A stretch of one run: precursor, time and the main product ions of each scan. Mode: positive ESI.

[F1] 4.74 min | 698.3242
229.153	100
217.081	30
212.103	15
230.157	13
189.087	13
534.219	13
167.080	10
288.116	10
554.766	10
440.248	9
555.272	9
157.098	8
441.251	8
184.107	7
183.150	7
647.308	7
185.095	6
535.220	6
462.224	6
575.314	6
218.082	6
622.037	6
309.141	5
312.111	5
555.787	5
573.256	5
195.081	5
516.201	5

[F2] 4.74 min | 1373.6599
1373.659	100
934.408	72
440.247	71
229.150	27
935.417	26
916.392	21
441.247	19
553.327	13
619.271	12
534.208	12
821.338	10
647.318	9
936.414	9
1145.532	7
1145.485	7
440.194	7
1146.514	7
1086.525	7
601.263	7
1355.659	6
212.101	6
906.400	6
472.204	6
731.369	6
907.446	5
401.174	5
917.412	5
213.110	5

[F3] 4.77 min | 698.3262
229.154	100
217.082	32
662.196	28
440.251	20
212.102	18
244.130	15
230.157	13
640.200	13
462.230	13
183.145	12
230.114	12
605.260	12
155.081	12
535.223	12
309.144	11
622.041	11
245.129	11
226.114	9
120.079	9
664.194	9
308.201	9
145.097	9
534.223	9
419.212	9
314.152	9
696.375	9
213.101	8
360.195	8

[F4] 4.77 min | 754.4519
360.191	100
754.462	85
296.197	36
229.154	24
395.264	23
263.136	22
215.140	19
361.194	16
197.130	14
340.157	11
213.097	10
212.105	9
245.130	9
326.209	9
195.112	8
264.144	7
638.351	7
230.155	7
640.217	7
622.026	7
211.145	6
751.349	6
528.291	6
169.135	6
523.294	6
197.101	6
284.132	5
636.340	5

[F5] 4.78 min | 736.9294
213.124	100
229.158	23
217.136	15
116.069	14
200.135	14
214.127	14
440.253	13
245.120	11
638.346	10
244.128	9
212.106	9
230.114	9
136.077	7
201.135	7
230.168	7
622.015	6
262.113	6
376.217	6
197.127	6
183.148	6
621.337	5
326.206	5
423.242	5
395.249	5
620.352	5
360.180	5
215.132	5
297.177	5

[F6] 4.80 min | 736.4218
213.124	100
245.130	47
217.136	35
360.202	30
136.076	17
523.265	17
229.153	13
213.157	13
263.133	11
116.068	11
212.102	10
638.354	9
214.127	9
200.135	9
185.163	9
261.124	7
246.131	7
218.133	6
211.144	6
409.203	6
408.189	6
264.128	6
622.035	6
361.208	5
244.110	5
381.178	5
230.113	5
226.117	5

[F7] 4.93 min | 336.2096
120.080	100
171.149	62
199.144	39
126.054	35
217.137	21
182.124	11
172.152	11
132.101	11
245.131	10
103.053	9
195.113	9
167.116	8
294.177	8
169.138	8
110.071	8
98.059	7
180.102	7
197.125	7
121.082	6
136.102	6
196.117	6
266.182	6
295.180	6
214.094	6
130.068	6
135.100	6
233.167	5
263.137	5

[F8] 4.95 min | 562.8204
455.263	100
227.105	99
245.128	84
342.179	77
344.180	70
199.106	64
472.295	57
217.137	54
171.148	48
229.117	45
120.079	43
230.114	43
358.211	41
427.270	39
226.117	31
261.161	25
292.163	25
167.120	23
246.131	23
199.140	22
195.112	21
209.091	21
233.166	20
473.303	19
183.113	19
486.268	18
555.341	17
345.179	17

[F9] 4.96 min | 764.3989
244.128	100
245.131	23
147.077	23
230.115	19
365.219	15
337.225	15
656.329	14
227.104	13
360.186	13
217.132	12
610.341	7
609.346	7
229.154	6
130.053	6
749.410	5
235.142	5
115.087	5
263.130	5
215.139	5
136.073	5
282.110	5
646.329	5
657.328	5
183.146	4
594.315	4
252.150	4
312.119	4
366.219	4

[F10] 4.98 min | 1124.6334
926.499	100
1124.629	91
781.461	59
927.503	49
583.323	39
782.465	23
928.506	14
584.327	12
455.264	12
472.242	12
342.181	11
344.181	10
653.404	10
783.469	6
682.393	5
654.408	5
585.325	4
472.292	4
555.329	4
454.228	4
827.430	4
486.271	3
456.270	3
199.144	3
929.498	3
753.468	3
829.448	3
296.196	3

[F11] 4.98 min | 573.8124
474.743	100
171.148	100
475.245	67
342.182	59
227.102	59
344.182	59
199.107	58
455.266	55
217.133	51
245.126	51
199.145	41
472.295	39
426.220	38
229.117	29
555.331	28
427.272	25
195.113	24
456.268	23
120.080	19
358.212	18
426.722	18
473.293	17
486.275	16
326.167	16
425.215	16
508.251	14
343.184	14
214.140	14

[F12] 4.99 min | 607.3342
230.113	100
337.226	33
365.224	27
183.149	22
217.132	19
213.153	17
252.129	16
245.126	15
213.084	13
185.163	12
399.202	12
127.085	11
211.142	11
595.343	11
456.261	9
484.289	8
342.177	8
136.071	8
231.117	8
133.058	7
115.085	7
594.329	7
226.117	7
528.260	6
286.139	6
116.074	6
184.148	6
263.101	6

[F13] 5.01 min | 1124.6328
926.499	100
1124.632	92
781.459	53
927.501	52
583.322	36
782.465	22
928.507	14
584.325	13
455.267	11
344.183	10
472.239	10
342.183	9
653.404	8
783.465	5
585.324	5
472.291	5
682.392	5
454.230	5
486.271	4
456.269	3
654.412	3
827.432	3
555.326	3
829.448	3
473.240	3
828.429	3
199.141	2
809.429	2

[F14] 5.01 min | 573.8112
171.149	100
474.742	65
475.244	55
227.103	51
455.266	49
344.179	48
199.108	47
245.126	43
342.178	39
120.079	34
426.216	32
472.295	29
217.135	28
199.144	24
195.111	21
229.116	19
427.272	17
555.326	16
358.216	15
326.165	14
508.241	14
486.269	13
246.131	12
345.187	12
426.713	11
456.269	11
425.208	11
209.096	11

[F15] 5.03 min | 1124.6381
926.498	100
1124.628	64
781.456	56
927.500	49
583.327	47
782.462	26
455.264	16
344.183	15
928.499	15
584.332	14
342.181	13
653.401	10
472.240	9
472.289	8
783.462	7
585.323	7
682.392	6
454.225	5
654.407	5
427.271	5
555.332	5
456.272	4
199.142	4
296.196	4
753.475	4
486.275	4
345.190	3
343.184	3

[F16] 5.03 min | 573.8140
474.743	100
344.177	71
455.260	63
475.241	60
227.104	60
171.146	57
245.130	56
342.180	51
229.112	43
199.108	43
427.272	41
217.137	39
199.144	38
472.292	31
120.077	28
426.210	27
195.110	24
425.211	24
358.204	22
247.135	22
343.175	22
572.041	19
555.346	19
475.741	19
456.272	19
427.213	17
487.284	17
229.156	16

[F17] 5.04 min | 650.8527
230.113	100
201.122	46
300.195	38
337.219	33
365.216	25
213.086	24
173.125	21
594.324	21
183.147	18
609.343	16
155.081	14
366.217	13
136.077	12
217.134	10
229.152	9
202.125	9
582.353	8
301.193	8
369.239	8
338.225	7
399.214	7
245.106	7
231.133	7
127.085	7
212.145	7
245.140	6
464.286	6
282.176	6

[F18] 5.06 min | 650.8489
230.113	100
201.124	43
337.221	36
365.218	23
300.191	23
173.128	18
231.116	17
213.085	17
217.132	14
609.342	13
155.082	13
229.156	12
252.137	12
183.150	11
594.314	11
202.124	10
399.198	10
338.229	9
366.223	8
133.067	7
245.126	7
313.192	5
240.167	5
298.179	5
595.320	5
233.132	5
565.320	5
235.139	5

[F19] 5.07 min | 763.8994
244.127	100
229.157	24
245.129	24
147.077	20
337.228	12
326.208	11
360.192	11
227.097	10
183.147	10
263.131	10
217.133	9
365.214	9
414.195	9
246.128	8
656.329	8
703.253	7
727.290	7
327.127	7
518.279	7
762.355	7
218.131	7
212.107	7
230.114	7
98.107	6
577.292	6
392.160	6
395.184	6
570.309	6

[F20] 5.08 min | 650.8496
230.113	100
201.123	46
300.194	32
337.225	31
365.216	30
173.125	27
245.126	21
213.087	19
217.132	17
622.033	16
183.150	13
120.085	12
594.326	11
477.228	11
171.147	11
298.173	10
252.136	10
202.126	10
338.224	10
155.084	10
249.155	10
136.074	10
244.129	10
399.202	9
218.145	9
231.116	9
145.059	8
326.210	8

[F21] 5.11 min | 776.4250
245.112	100
583.324	36
331.157	18
725.419	18
584.332	18
296.195	16
428.212	16
197.126	16
707.413	15
230.113	13
355.161	12
455.262	12
726.420	11
626.359	11
397.244	11
472.294	8
427.265	8
169.136	8
244.131	8
342.179	8
195.079	8
708.399	7
456.267	7
395.261	7
246.117	7
215.135	7
242.148	7
478.306	6

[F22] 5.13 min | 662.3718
245.113	100
496.315	25
583.316	17
397.240	14
455.263	14
427.272	10
197.128	10
584.333	10
298.175	9
398.242	9
217.133	8
593.368	8
120.079	8
342.181	7
242.153	7
456.270	7
195.114	6
555.351	6
355.162	6
472.295	6
167.116	5
297.179	5
199.109	5
211.145	5
227.105	5
395.259	5
379.238	4
201.126	4

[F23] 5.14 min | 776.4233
245.113	100
583.323	26
428.211	25
230.114	21
455.262	19
296.196	16
725.414	15
584.326	14
331.161	13
197.129	13
397.244	11
246.119	11
342.175	9
726.414	8
496.314	8
707.412	7
217.132	7
355.160	6
429.220	6
555.337	6
626.360	6
319.187	6
213.091	6
172.117	5
486.264	5
395.262	5
356.154	5
774.379	5

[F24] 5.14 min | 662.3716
245.113	100
455.262	23
298.178	23
583.324	20
496.310	18
397.245	17
342.179	12
246.118	11
199.109	11
427.274	8
244.125	8
555.328	8
296.200	7
169.133	7
217.128	6
197.126	6
299.180	6
369.249	5
395.268	5
584.333	5
622.030	5
314.191	4
456.258	4
148.062	4
379.234	4
472.295	4
356.179	4
593.381	4

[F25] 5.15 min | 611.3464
245.113	100
583.326	33
197.129	32
342.181	23
296.191	15
455.263	14
169.133	12
584.323	11
120.078	11
395.257	9
427.273	9
246.115	8
242.146	8
456.267	8
472.290	8
185.165	8
227.101	7
492.328	7
209.089	6
201.124	6
306.142	6
297.193	6
393.247	5
198.129	5
396.264	5
217.132	5
181.096	5
354.736	5

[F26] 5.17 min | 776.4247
428.213	100
245.111	47
429.212	25
319.182	23
331.162	21
226.121	21
774.380	20
347.177	17
583.323	15
230.111	12
215.140	12
197.131	11
472.292	11
298.177	10
584.337	10
725.415	9
537.305	9
172.114	9
430.216	9
626.341	9
169.140	8
455.269	8
644.019	8
167.119	8
246.119	7
229.161	7
323.179	7
708.407	7

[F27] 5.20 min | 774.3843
428.211	100
429.218	24
331.160	13
347.175	12
774.386	11
245.112	11
319.182	10
172.112	8
226.115	7
644.015	6
244.130	4
234.115	4
326.204	4
348.173	4
199.106	4
473.278	4
430.212	4
295.184	4
216.096	3
323.163	3
155.084	3
230.119	3
200.114	3
550.281	3
455.290	3
342.181	3
333.157	3
360.187	3

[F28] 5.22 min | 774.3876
428.212	100
474.278	25
429.212	20
473.278	20
331.158	20
347.181	14
172.114	13
229.151	11
319.184	10
475.277	9
774.378	9
226.114	7
245.111	5
430.221	5
323.176	5
234.106	4
376.221	4
348.179	4
573.343	4
326.207	4
195.108	3
445.233	3
230.106	3
772.490	3
298.177	3
217.123	3
411.184	3
771.490	3

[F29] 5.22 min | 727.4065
245.115	100
239.176	55
211.181	28
489.228	24
336.225	21
483.302	18
490.225	16
622.037	14
337.224	14
341.182	13
140.140	13
455.298	12
217.127	11
112.111	11
230.111	10
248.131	10
183.160	9
269.126	9
240.186	9
217.077	9
215.132	9
173.123	8
263.140	8
246.113	8
471.209	8
296.159	7
183.193	7
284.101	7

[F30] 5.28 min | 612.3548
344.182	100
199.146	85
227.103	76
583.321	69
171.149	57
342.178	47
245.125	46
455.275	40
199.108	35
456.264	33
229.117	27
358.209	26
167.116	25
195.110	24
427.270	21
200.149	20
584.332	19
209.092	18
198.122	18
120.075	18
197.132	15
472.298	15
296.195	14
233.165	14
585.334	14
326.171	14
555.330	14
172.150	14

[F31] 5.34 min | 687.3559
341.184	100
244.131	44
347.173	12
319.184	12
342.182	12
172.113	8
320.189	5
229.148	5
245.130	5
321.178	5
195.115	5
324.156	4
343.193	4
575.802	4
553.282	3
147.076	3
626.325	3
622.039	3
235.108	3
505.118	3
490.208	3
541.306	3
246.126	3
423.183	3
129.099	3
227.106	3
512.206	3
471.281	3

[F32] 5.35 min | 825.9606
344.181	100
583.321	63
227.105	60
725.421	43
707.405	30
296.195	28
230.110	28
345.185	22
626.348	22
455.266	20
229.116	20
199.110	19
726.419	18
197.129	18
395.267	18
229.151	17
331.162	16
584.326	15
708.409	15
297.199	13
472.276	13
430.229	12
608.343	12
198.132	11
627.343	11
682.396	11
456.267	11
342.177	10

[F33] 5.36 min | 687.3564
341.181	100
244.129	52
172.118	27
342.182	26
319.183	23
347.179	11
173.116	9
147.073	9
348.184	7
129.101	7
245.131	7
126.054	6
102.058	6
229.119	6
195.110	5
296.174	5
643.997	5
349.180	5
366.230	5
186.127	4
195.129	4
440.689	4
367.235	4
461.284	4
344.184	4
173.150	4
652.708	4
677.333	4

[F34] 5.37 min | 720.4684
244.128	100
281.224	68
253.229	40
378.276	27
140.143	27
477.343	24
229.155	21
478.339	21
440.248	18
227.103	12
245.137	11
356.176	11
540.270	10
622.033	10
326.206	8
282.221	8
254.236	7
311.167	7
516.216	7
147.069	6
187.107	6
449.355	6
120.082	6
183.110	6
141.148	6
118.084	5
283.226	5
512.287	5

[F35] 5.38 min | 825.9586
344.181	100
583.327	59
725.421	44
227.105	35
230.116	30
296.199	27
199.106	27
707.410	23
726.430	23
626.355	23
247.131	20
331.162	20
584.330	18
345.184	17
397.252	16
455.268	15
197.129	14
608.339	14
427.271	13
473.301	13
245.126	13
342.181	13
708.403	13
229.122	12
242.145	12
395.267	12
627.358	9
430.229	9

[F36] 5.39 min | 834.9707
344.182	100
227.104	47
725.427	39
583.322	38
331.168	31
197.129	30
707.414	27
296.192	27
584.323	26
230.117	22
199.105	21
244.127	20
671.876	20
395.276	19
626.355	18
473.287	18
430.221	16
327.212	13
828.431	13
169.131	12
726.438	12
229.116	12
708.391	12
454.228	12
411.735	12
298.172	11
509.280	11
326.176	11

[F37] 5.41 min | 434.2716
171.043	100
296.193	84
199.077	81
395.264	71
197.132	58
169.136	52
198.132	26
200.079	21
297.199	20
172.051	18
195.107	17
295.192	14
197.102	13
98.060	13
294.165	12
184.134	12
366.253	11
181.064	10
393.262	10
396.269	10
120.082	10
113.112	9
170.140	9
279.177	9
418.212	9
342.179	8
257.073	8
198.158	8

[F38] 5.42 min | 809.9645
360.192	100
263.137	24
361.199	20
200.137	11
228.134	11
230.117	9
638.355	8
264.139	7
639.361	5
644.030	5
360.142	5
169.132	4
195.112	4
362.196	4
748.623	4
620.370	4
141.106	4
808.351	4
567.230	4
711.808	4
229.156	4
260.093	4
198.125	4
545.249	4
583.307	3
315.156	3
120.084	3
618.360	3

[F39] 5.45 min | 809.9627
360.192	100
263.137	57
361.201	31
638.348	15
228.134	10
773.883	8
620.355	8
217.131	7
783.310	7
308.187	7
630.872	7
692.271	7
459.253	7
644.005	6
709.309	6
351.694	6
540.212	6
229.153	6
264.147	6
167.036	6
211.170	6
176.066	5
102.073	5
211.140	5
197.128	5
496.309	5
610.347	5
746.660	5

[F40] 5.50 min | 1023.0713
360.191	100
361.195	18
263.134	14
635.362	11
638.359	9
226.123	9
933.567	8
653.352	6
459.256	6
361.139	5
340.154	5
537.315	5
1021.027	5
48.975	5
453.234	5
654.378	5
487.254	5
228.126	4
235.086	4
558.957	4
895.304	4
988.432	4
359.941	4
989.141	4
383.233	4
590.792	4
825.417	4
1011.128	4

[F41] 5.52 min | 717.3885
245.113	100
409.208	81
508.276	49
583.320	45
455.264	29
169.133	25
509.281	24
381.212	24
342.181	20
584.336	19
480.278	19
246.115	19
310.139	18
311.140	16
292.131	16
296.195	16
472.285	15
410.208	14
607.342	13
355.153	11
197.127	11
170.135	11
427.276	10
682.396	10
456.260	10
229.153	9
326.209	8
294.178	8

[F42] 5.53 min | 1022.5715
360.190	100
361.191	20
263.139	12
264.146	8
653.363	7
635.352	7
197.126	7
453.236	5
296.194	5
215.137	5
360.132	4
638.353	4
785.422	4
226.115	4
350.918	4
120.074	4
340.170	3
637.333	3
636.343	3
822.406	3
181.102	3
750.416	3
792.993	3
961.554	3
611.351	3
618.329	3
829.429	3
274.092	3

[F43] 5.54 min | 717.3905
245.113	100
409.206	45
381.214	34
583.322	30
310.138	30
508.277	29
455.263	23
169.134	22
246.115	22
342.182	19
584.328	15
472.295	12
480.280	11
292.129	10
682.399	9
197.130	9
410.215	8
509.278	7
608.354	7
343.188	7
555.323	7
358.203	6
486.268	6
268.198	6
167.117	6
355.155	6
607.336	6
231.103	5

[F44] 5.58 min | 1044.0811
245.113	100
827.429	48
583.329	27
828.440	17
584.333	11
246.113	10
342.187	10
455.263	7
373.167	7
1033.637	7
865.488	6
682.395	6
228.134	5
1032.607	5
355.164	5
829.429	5
555.331	4
866.465	4
409.246	4
308.204	4
247.117	4
933.542	4
926.524	4
638.355	4
356.151	4
456.267	4
391.238	3
926.486	3

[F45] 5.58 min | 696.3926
245.113	100
200.141	46
583.322	30
342.175	27
638.348	25
584.328	22
622.023	20
120.078	17
455.270	16
427.273	14
246.115	14
209.091	13
183.116	12
360.186	11
228.130	10
620.346	9
155.119	9
296.189	9
537.318	8
486.274	8
639.353	7
195.113	7
169.130	7
358.205	7
621.326	7
409.242	7
428.273	7
308.196	6

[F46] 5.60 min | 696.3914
245.114	100
200.140	65
583.324	47
342.182	31
472.294	23
455.263	21
584.324	20
638.345	19
228.133	18
308.199	16
622.030	15
409.236	14
195.111	14
217.134	13
183.112	12
427.267	10
120.080	10
86.100	9
343.200	9
201.133	8
314.185	8
486.281	8
246.118	8
181.097	8
294.190	7
620.322	7
199.148	7
555.326	7

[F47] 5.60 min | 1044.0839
245.113	100
827.428	42
583.323	33
828.435	24
584.326	13
246.116	9
342.183	8
1032.603	7
355.163	7
926.510	6
638.349	6
865.481	6
455.274	6
148.063	6
308.201	5
585.326	5
682.402	4
472.293	4
829.439	4
764.443	4
373.176	4
356.150	4
866.487	4
209.093	4
1033.598	4
409.239	3
830.461	3
228.135	3

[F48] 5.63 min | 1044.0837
245.114	100
827.431	41
583.317	31
828.433	21
355.157	13
584.329	12
246.118	11
829.431	10
1033.590	9
342.177	8
200.142	8
455.263	8
1032.614	8
308.199	7
865.456	6
247.111	6
926.507	6
472.295	5
683.388	5
409.240	5
638.343	5
764.430	5
427.287	4
325.179	4
585.310	4
373.167	4
486.256	3
636.352	3

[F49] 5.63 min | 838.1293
245.113	100
583.325	33
455.258	18
827.431	17
453.243	16
342.181	14
584.327	14
821.420	14
340.165	13
653.358	13
425.251	12
246.114	11
427.269	11
472.299	11
636.354	10
638.359	9
343.182	8
226.125	8
654.385	8
822.418	8
545.802	7
828.439	7
197.132	7
308.196	6
373.172	6
358.209	6
793.419	6
635.352	6

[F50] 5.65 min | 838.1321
245.114	100
583.325	28
340.158	14
653.365	13
342.184	11
584.335	11
453.246	11
246.117	11
638.348	11
827.435	11
455.271	10
821.423	9
828.451	7
636.341	7
197.125	7
226.117	7
355.155	6
654.368	6
230.111	5
217.132	5
635.356	4
409.240	4
341.159	4
425.245	4
308.198	4
148.058	4
343.183	4
473.286	4

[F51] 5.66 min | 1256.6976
827.427	100
245.114	82
653.357	67
583.324	60
828.436	51
654.358	25
373.177	22
1032.595	22
635.354	21
926.491	17
246.115	16
682.387	13
636.337	12
584.325	12
455.278	11
453.251	11
829.431	10
472.293	10
340.156	10
1033.612	9
226.120	9
342.173	9
148.059	9
358.196	8
934.546	8
355.158	7
357.194	7
356.153	7

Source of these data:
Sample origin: Staphylococcus aureus
Acquired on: impact
This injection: strain: D712; method: positive polarity, MS2; medium: RPMI + 10% LB; time: 5.25 h
Title: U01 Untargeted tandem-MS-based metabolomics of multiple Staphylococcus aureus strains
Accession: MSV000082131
